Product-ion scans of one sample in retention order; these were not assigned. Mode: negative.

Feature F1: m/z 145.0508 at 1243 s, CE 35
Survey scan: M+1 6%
big peaks (> 50 %)	118.0399, 145.0509
small peaks (≤ 15 %)	61.0004, 65.0133, 77.0133, 90.0085, 104.0241, 105.0319

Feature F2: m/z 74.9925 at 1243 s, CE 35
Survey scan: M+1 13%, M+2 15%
big peaks (> 50 %)	74.9925

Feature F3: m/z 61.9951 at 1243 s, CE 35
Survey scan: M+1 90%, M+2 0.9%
big peaks (> 50 %)	61.9871
mid-size peaks (15–50 %)	61.9952
small peaks (≤ 15 %)	60.9919

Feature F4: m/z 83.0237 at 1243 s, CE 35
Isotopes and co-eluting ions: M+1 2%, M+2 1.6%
big peaks (> 50 %)	83.0238
small peaks (≤ 15 %)	56.0003, 65.0133, 68.0004

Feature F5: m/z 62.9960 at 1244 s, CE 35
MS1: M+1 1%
big peaks (> 50 %)	62.9961

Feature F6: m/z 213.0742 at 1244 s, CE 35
big peaks (> 50 %)	213.0779
mid-size peaks (15–50 %)	64.9690
small peaks (≤ 15 %)	63.9612, 65.9684, 66.9648, 92.0493, 93.0527, 94.0367, 136.0428, 137.0462, 141.0005, 142.0041, 146.0965, 147.0998, 148.1122, 149.1155, 156.0115, 157.0151

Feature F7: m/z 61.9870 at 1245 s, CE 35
big peaks (> 50 %)	61.9871, 61.9952
small peaks (≤ 15 %)	60.9919

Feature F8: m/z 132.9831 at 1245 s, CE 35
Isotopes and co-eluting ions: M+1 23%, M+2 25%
big peaks (> 50 %)	132.9832
small peaks (≤ 15 %)	65.0133, 67.0289, 74.9925, 82.0398, 91.0289, 92.0240, 92.0322, 93.0000, 106.0398

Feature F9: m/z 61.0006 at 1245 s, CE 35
big peaks (> 50 %)	60.9918

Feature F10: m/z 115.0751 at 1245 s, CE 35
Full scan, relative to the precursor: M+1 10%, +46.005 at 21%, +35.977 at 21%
big peaks (> 50 %)	115.0753
mid-size peaks (15–50 %)	71.0490, 73.0395, 74.9926
small peaks (≤ 15 %)	55.0454, 59.0125, 71.0128, 72.9601, 73.0173, 73.0253, 89.0134

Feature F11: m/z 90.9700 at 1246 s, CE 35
big peaks (> 50 %)	90.9701
small peaks (≤ 15 %)	50.0024, 59.9660, 64.0180, 67.0153, 70.0455, 72.9470, 72.9684, 73.0426, 73.0744, 74.9895, 75.8895

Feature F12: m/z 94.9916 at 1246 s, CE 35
big peaks (> 50 %)	76.9688, 94.9917

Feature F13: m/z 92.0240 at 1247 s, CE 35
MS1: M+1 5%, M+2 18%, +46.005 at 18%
big peaks (> 50 %)	65.0132, 92.0241
small peaks (≤ 15 %)	50.0024

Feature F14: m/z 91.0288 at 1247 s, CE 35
big peaks (> 50 %)	91.0289
mid-size peaks (15–50 %)	50.0024, 74.9895
small peaks (≤ 15 %)	54.9209, 59.9660, 64.0180, 74.8815

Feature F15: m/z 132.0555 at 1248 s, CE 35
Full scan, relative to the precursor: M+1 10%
big peaks (> 50 %)	67.0289, 91.0289, 132.0556
mid-size peaks (15–50 %)	65.0132, 81.0445, 105.0446
small peaks (≤ 15 %)	50.0024, 64.0180, 74.9925, 77.0132, 90.0335, 93.0002

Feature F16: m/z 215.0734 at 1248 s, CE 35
big peaks (> 50 %)	215.0735
mid-size peaks (15–50 %)	66.9648, 148.9608
small peaks (≤ 15 %)	64.9690, 65.0132, 65.9570, 74.9925, 92.0492, 93.0527, 106.0396, 132.9832, 136.0226, 138.0385, 139.0418, 142.9962, 143.9998, 144.0081, 147.0998, 149.1154, 158.0075, 159.0108, 171.0196, 172.0032, 174.9403, 188.0823, 188.9531, 192.9510, 192.9720

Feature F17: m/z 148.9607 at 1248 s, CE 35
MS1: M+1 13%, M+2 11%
big peaks (> 50 %)	74.9925, 148.9608
small peaks (≤ 15 %)	75.9934, 106.0397, 107.0238, 122.0348

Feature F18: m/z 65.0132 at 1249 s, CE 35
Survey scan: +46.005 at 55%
big peaks (> 50 %)	65.0132
small peaks (≤ 15 %)	64.0054

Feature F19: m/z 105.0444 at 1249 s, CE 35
big peaks (> 50 %)	105.0446
mid-size peaks (15–50 %)	64.0180
small peaks (≤ 15 %)	57.0090, 65.0133, 78.0336

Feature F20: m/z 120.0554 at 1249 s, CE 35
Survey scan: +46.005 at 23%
big peaks (> 50 %)	120.0555
small peaks (≤ 15 %)	61.9872, 65.0133, 65.9973, 67.0382, 79.0290, 93.0081, 93.0445, 94.9918, 105.0320, 109.0959

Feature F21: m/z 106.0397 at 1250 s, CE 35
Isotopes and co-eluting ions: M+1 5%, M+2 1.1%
big peaks (> 50 %)	106.0398
mid-size peaks (15–50 %)	65.0132
small peaks (≤ 15 %)	64.0180, 79.0289

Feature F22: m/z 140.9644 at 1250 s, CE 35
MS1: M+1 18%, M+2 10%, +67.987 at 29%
big peaks (> 50 %)	74.9925
small peaks (≤ 15 %)	63.9612

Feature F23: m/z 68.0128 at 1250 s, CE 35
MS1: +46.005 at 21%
big peaks (> 50 %)	68.0129
mid-size peaks (15–50 %)	50.0024
small peaks (≤ 15 %)	65.9973

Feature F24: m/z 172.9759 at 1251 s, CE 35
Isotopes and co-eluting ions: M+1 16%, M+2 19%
big peaks (> 50 %)	132.9832, 172.9760
mid-size peaks (15–50 %)	74.9925, 154.9588
small peaks (≤ 15 %)	65.0133, 65.9972, 67.0288, 90.9701, 91.0289, 106.0399, 119.0240, 131.0353, 132.0556, 133.9839, 146.0350, 146.0713

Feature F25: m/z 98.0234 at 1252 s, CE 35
big peaks (> 50 %)	98.0235
small peaks (≤ 15 %)	66.0085, 70.0285, 73.0268, 80.0129, 80.0243

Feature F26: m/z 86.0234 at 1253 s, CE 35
big peaks (> 50 %)	86.0235
small peaks (≤ 15 %)	53.9787, 57.0512, 72.9352, 72.9557

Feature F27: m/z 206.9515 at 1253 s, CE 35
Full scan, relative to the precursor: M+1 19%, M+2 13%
big peaks (> 50 %)	206.9518
small peaks (≤ 15 %)	74.9925, 132.9832, 188.9407

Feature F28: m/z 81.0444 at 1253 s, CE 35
big peaks (> 50 %)	81.0446
mid-size peaks (15–50 %)	65.0133
small peaks (≤ 15 %)	59.0592, 64.0180, 66.9552

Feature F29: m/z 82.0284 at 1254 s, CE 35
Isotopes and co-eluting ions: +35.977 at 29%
big peaks (> 50 %)	82.0286
small peaks (≤ 15 %)	54.9557, 64.0180, 65.9973, 66.0084, 76.8766

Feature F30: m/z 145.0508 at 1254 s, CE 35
big peaks (> 50 %)	118.0399, 145.0510
small peaks (≤ 15 %)	64.0181, 65.0133, 66.9900, 72.9647, 73.0263, 77.0133, 105.0318, 108.8861

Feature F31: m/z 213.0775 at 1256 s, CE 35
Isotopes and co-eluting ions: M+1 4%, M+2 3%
big peaks (> 50 %)	213.0779
mid-size peaks (15–50 %)	64.9690
small peaks (≤ 15 %)	63.9612, 65.9684, 66.9648, 92.0493, 93.0527, 94.0367, 136.0427, 137.0464, 141.0005, 142.0041, 146.0966, 147.0998, 148.1121, 149.1155, 156.0115, 157.0152

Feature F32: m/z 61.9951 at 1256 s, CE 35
big peaks (> 50 %)	61.9871
mid-size peaks (15–50 %)	61.9952
small peaks (≤ 15 %)	60.9919

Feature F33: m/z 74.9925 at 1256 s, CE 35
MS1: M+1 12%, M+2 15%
big peaks (> 50 %)	74.9925

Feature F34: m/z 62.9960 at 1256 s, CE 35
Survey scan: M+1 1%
big peaks (> 50 %)	62.9961

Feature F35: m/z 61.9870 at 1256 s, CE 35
big peaks (> 50 %)	61.9871
mid-size peaks (15–50 %)	61.9952
small peaks (≤ 15 %)	60.9919

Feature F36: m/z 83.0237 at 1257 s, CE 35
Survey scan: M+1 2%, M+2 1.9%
big peaks (> 50 %)	83.0238
small peaks (≤ 15 %)	65.0132, 65.9973, 68.0003

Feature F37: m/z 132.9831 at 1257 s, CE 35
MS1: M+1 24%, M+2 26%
big peaks (> 50 %)	132.9832
small peaks (≤ 15 %)	64.0180, 65.0132, 67.0289, 74.9925, 82.0397, 91.0289, 92.0240, 92.0321, 93.0000, 106.0397

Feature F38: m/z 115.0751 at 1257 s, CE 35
big peaks (> 50 %)	74.9925, 115.0753
mid-size peaks (15–50 %)	71.0490, 73.0395
small peaks (≤ 15 %)	59.0125, 65.0132, 71.0126, 89.0132

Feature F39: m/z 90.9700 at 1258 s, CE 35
big peaks (> 50 %)	90.9701
small peaks (≤ 15 %)	50.0024, 64.0180, 74.9895

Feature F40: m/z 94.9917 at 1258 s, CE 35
big peaks (> 50 %)	76.9688, 94.9917
small peaks (≤ 15 %)	68.0129

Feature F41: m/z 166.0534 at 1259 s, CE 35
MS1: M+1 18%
big peaks (> 50 %)	166.0536
mid-size peaks (15–50 %)	79.9561
small peaks (≤ 15 %)	58.0285, 65.0134, 65.9972, 67.0290, 74.9926, 80.9640, 81.0446, 82.0398, 83.0239, 90.9705, 92.9667, 95.0239, 95.0601, 97.0396, 109.0396, 123.0554, 124.0503, 125.0346, 136.0507, 139.0503, 150.0080

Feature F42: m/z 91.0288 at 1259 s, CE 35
big peaks (> 50 %)	91.0289
mid-size peaks (15–50 %)	50.0024, 74.9895
small peaks (≤ 15 %)	59.9660, 64.0181, 65.0133, 65.9370

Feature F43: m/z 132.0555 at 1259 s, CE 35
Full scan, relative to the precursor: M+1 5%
big peaks (> 50 %)	67.0289, 91.0289, 132.0557
mid-size peaks (15–50 %)	65.0133, 81.0446, 105.0446
small peaks (≤ 15 %)	50.0024, 58.0286, 64.0180, 74.9926, 77.0132, 90.0167, 90.0336, 93.0000, 106.0398

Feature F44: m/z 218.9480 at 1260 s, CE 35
big peaks (> 50 %)	60.0156, 63.0024, 66.9497, 69.9192, 72.9956, 74.9926, 146.1080, 152.9536, 160.0504, 190.9741, 212.2423

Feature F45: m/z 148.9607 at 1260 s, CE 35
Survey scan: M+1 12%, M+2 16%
big peaks (> 50 %)	74.9925, 148.9608
small peaks (≤ 15 %)	75.9933, 90.9701, 106.0398

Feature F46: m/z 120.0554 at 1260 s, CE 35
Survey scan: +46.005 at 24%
big peaks (> 50 %)	120.0556
small peaks (≤ 15 %)	54.9254, 65.0133, 65.9973, 70.9345, 74.8867, 76.0482, 76.0641, 76.0972, 79.0290, 93.0082, 94.9919, 105.0322

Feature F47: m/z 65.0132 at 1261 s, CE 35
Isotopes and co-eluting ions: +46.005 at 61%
big peaks (> 50 %)	65.0133
small peaks (≤ 15 %)	64.0055

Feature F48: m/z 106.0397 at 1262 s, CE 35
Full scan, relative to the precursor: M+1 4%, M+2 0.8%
big peaks (> 50 %)	106.0398
mid-size peaks (15–50 %)	65.0133
small peaks (≤ 15 %)	54.9287, 64.0180, 79.0289, 83.9362

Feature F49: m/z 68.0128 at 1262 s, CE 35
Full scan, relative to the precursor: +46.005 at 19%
big peaks (> 50 %)	68.0129
mid-size peaks (15–50 %)	50.0024
small peaks (≤ 15 %)	65.9973

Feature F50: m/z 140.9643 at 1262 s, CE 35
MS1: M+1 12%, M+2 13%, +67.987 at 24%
big peaks (> 50 %)	74.9925
small peaks (≤ 15 %)	63.9611, 114.0084, 140.9646

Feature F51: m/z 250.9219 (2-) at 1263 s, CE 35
big peaks (> 50 %)	237.9324, 268.9646, 276.9428
mid-size peaks (15–50 %)	202.9470, 214.9254, 215.9367, 224.9421, 225.4425, 232.9362, 232.9524, 237.9040, 238.4323, 250.9221
small peaks (≤ 15 %)	74.9924, 216.4380, 224.9146, 224.9300, 224.9530, 225.4534, 228.9270, 237.9199, 246.9079, 246.9207, 248.9644, 259.9102, 259.9256, 268.9084, 294.9543

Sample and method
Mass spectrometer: Q Exactive
Study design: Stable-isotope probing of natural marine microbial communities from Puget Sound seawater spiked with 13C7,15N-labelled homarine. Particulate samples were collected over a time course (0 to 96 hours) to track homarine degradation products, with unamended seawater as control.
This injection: run type: pooled QC; method: HILIC negative mode DDA; chromatography: HILIC; SeQuant ZIC- pHILIC (150 x 2.1mm,5um); material: Marine particulate matter
Project: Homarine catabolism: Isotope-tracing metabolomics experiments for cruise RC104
